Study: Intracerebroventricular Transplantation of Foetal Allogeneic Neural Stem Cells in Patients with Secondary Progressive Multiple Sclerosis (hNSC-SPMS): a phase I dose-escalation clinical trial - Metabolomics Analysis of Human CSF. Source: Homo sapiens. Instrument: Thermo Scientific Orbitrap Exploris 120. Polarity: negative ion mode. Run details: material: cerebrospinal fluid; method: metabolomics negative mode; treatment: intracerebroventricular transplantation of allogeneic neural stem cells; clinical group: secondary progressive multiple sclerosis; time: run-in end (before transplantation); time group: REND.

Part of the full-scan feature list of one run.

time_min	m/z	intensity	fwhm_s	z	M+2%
0.78	584.939	7.2e5	7	1	-
0.78	671.933	6.3e5	5	-	-
0.78	647.972	6.2e5	6	-	-
0.78	733.940	5.4e5	5	-	-
0.78	569.934	5.2e5	5	-	-
0.78	744.912	4.8e5	6	-	-
0.78	810.883	4.1e5	6	-	-
0.78	854.910	4.0e5	6	-	-
0.78	626.938	3.0e5	5	-	-
0.78	451.983	2.8e5	7	-	-
0.78	573.956	2.7e5	6	-	-
0.78	613.960	2.6e5	6	-	-
0.78	679.920	2.5e5	3	-	-
0.78	808.936	2.4e5	6	-	-
0.78	720.893	2.2e5	5	-	-
0.78	802.896	2.2e5	6	-	-
0.78	675.898	2.1e5	3	-	-
0.78	775.443	1.7e5	3	-	-
0.78	878.871	1.3e5	2	-	-
0.78	763.940	1.3e5	3	-	-
0.78	786.922	9.9e5	6	-	-
0.78	720.950	9.4e5	6	-	-
0.78	651.937	7.1e5	5	-	-
0.78	442.993	6.9e5	7	-	-
0.78	640.964	5.9e5	6	2	-
0.78	712.935	5.7e5	5	-	-
0.78	320.997	5.1e5	9	-	-
0.78	688.973	4.2e5	4	-	-
0.78	908.918	4.0e5	6	-	-
0.78	599.456	3.9e5	5	-	-
0.78	753.936	3.7e5	5	-	-
0.78	619.452	3.3e5	6	-	-
0.78	693.918	3.1e5	2	-	-
0.78	700.926	3.0e5	3	-	-
0.78	724.916	3.0e5	3	-	-
0.78	582.922	2.8e5	5	-	-
0.78	656.911	2.7e5	6	1	-
0.78	120.032	2.6e5	54	-	-
0.78	778.935	2.5e5	5	-	-
0.78	654.921	2.5e5	6	-	-
